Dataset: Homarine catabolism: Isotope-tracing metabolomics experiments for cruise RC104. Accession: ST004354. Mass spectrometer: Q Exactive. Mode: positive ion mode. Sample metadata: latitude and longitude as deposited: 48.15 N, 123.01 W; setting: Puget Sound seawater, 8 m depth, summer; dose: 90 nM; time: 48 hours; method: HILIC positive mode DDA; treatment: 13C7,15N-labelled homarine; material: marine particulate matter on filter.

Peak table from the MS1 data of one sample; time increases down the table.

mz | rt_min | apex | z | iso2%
434.9290 | 22.23 | 1.0e4 | - | -
301.9516 | 22.23 | 8.7e3 | - | -
195.9742 | 22.28 | 5.3e4 | - | -
203.9555 | 22.30 | 9.1e3 | - | -
161.1072 | 22.30 | 7.8e3 | - | -
129.1023 | 22.30 | 7.8e3 | - | -
149.0232 | 22.32 | 7.2e4 | - | -
304.9366 | 22.32 | 1.1e4 | - | -
245.9684 | 22.32 | 9.0e3 | - | -
166.0733 | 22.35 | 8.0e3 | - | -
352.9798 | 22.37 | 1.6e4 | - | -
142.1226 | 22.37 | 8.2e3 | - | -
156.9825 | 22.40 | 1.9e4 | - | -
137.9801 | 22.40 | 1.4e4 | - | -
95.0189 | 22.40 | 9.4e3 | - | -
165.0638 | 22.41 | 3.1e4 | - | -
88.0891 | 22.41 | 9.4e3 | - | -
234.1850 | 22.41 | 7.7e3 | - | -
100.0509 | 22.44 | 9.0e3 | - | -
226.1799 | 22.46 | 8.9e3 | - | -
117.1024 | 22.46 | 8.1e3 | - | -
229.1989 | 22.46 | 7.9e3 | - | -
498.9499 | 22.48 | 1.1e4 | - | -
197.9718 | 22.48 | 1.0e4 | - | -
101.0349 | 22.48 | 1.0e4 | - | -
167.0614 | 22.48 | 8.9e3 | - | -
198.0007 | 22.51 | 1.1e4 | - | -
181.9942 | 22.51 | 9.6e3 | - | -
525.8926 | 22.51 | 7.9e3 | - | -
125.0470 | 22.55 | 1.1e4 | - | -
83.0393 | 22.55 | 8.5e3 | - | -
142.0478 | 22.58 | 1.5e4 | - | -
121.9731 | 22.58 | 1.0e4 | - | -
214.9711 | 22.63 | 8.1e3 | - | -
102.0553 | 22.63 | 7.9e3 | - | -
77.0392 | 22.65 | 1.5e4 | - | -
153.0505 | 22.65 | 9.5e3 | - | -
495.8826 | 22.65 | 8.6e3 | - | -
115.0599 | 22.67 | 7.8e3 | - | -
145.0187 | 22.70 | 1.1e4 | - | -
